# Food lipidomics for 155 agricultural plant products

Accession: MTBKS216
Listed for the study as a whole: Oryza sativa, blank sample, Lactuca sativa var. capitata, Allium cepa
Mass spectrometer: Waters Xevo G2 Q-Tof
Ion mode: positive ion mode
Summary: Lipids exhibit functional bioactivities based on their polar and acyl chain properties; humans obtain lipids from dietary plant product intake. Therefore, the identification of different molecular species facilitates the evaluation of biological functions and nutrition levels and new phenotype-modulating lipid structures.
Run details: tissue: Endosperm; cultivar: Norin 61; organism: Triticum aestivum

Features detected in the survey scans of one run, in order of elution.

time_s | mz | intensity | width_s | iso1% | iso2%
864 | 246.169 | 7.9e2 | 6 | - | -
864 | 197.000 | 6.4e2 | 1 | - | -
865 | 209.119 | 1.4e3 | 11 | - | -
865 | 165.092 | 8.2e2 | 3 | - | -
865 | 267.159 | 7.0e2 | 3 | - | -
865 | 251.188 | 6.1e2 | 3 | - | -
865 | 139.051 | 1.2e3 | 11 | - | -
865 | 167.068 | 7.2e2 | 2 | - | -
865 | 223.132 | 6.9e2 | 2 | - | -
865 | 199.099 | 6.2e2 | 2 | - | -
865 | 316.173 | 6.0e2 | 1 | - | -
865 | 167.106 | 8.9e2 | 3 | - | -
865 | 241.148 | 8.2e2 | 2 | - | -
865 | 262.163 | 6.5e2 | 3 | - | -
865 | 255.159 | 1.3e3 | 7 | - | -
865 | 246.173 | 7.9e2 | 3 | - | -
865 | 139.075 | 7.8e2 | 3 | - | -
866 | 241.143 | 1.2e3 | 1 | 24 | -
866 | 255.127 | 6.4e2 | 3 | - | -
866 | 215.124 | 9.1e2 | 3 | - | -
866 | 245.139 | 8.6e2 | 3 | - | -
867 | 260.150 | 1.3e3 | 7 | - | -
867 | 295.224 | 7.3e2 | 2 | - | -
867 | 267.162 | 9.6e2 | 1 | - | -
867 | 258.124 | 9.4e2 | 3 | - | -
867 | 197.118 | 9.0e2 | 11 | - | -
867 | 285.175 | 7.0e2 | 3 | - | -
867 | 193.125 | 6.4e2 | 1 | - | -
868 | 190.957 | 1.3e3 | 3 | - | -
868 | 209.113 | 7.1e2 | 2 | - | -
868 | 248.151 | 6.8e2 | 1 | - | -
868 | 243.124 | 1.2e3 | 2 | - | -
868 | 213.148 | 1.1e3 | 7 | - | -
868 | 173.079 | 6.9e2 | 1 | - | -
868 | 139.077 | 6.2e2 | 2 | - | -
869 | 181.087 | 8.8e2 | 2 | - | -
869 | 251.166 | 6.8e2 | 2 | - | -
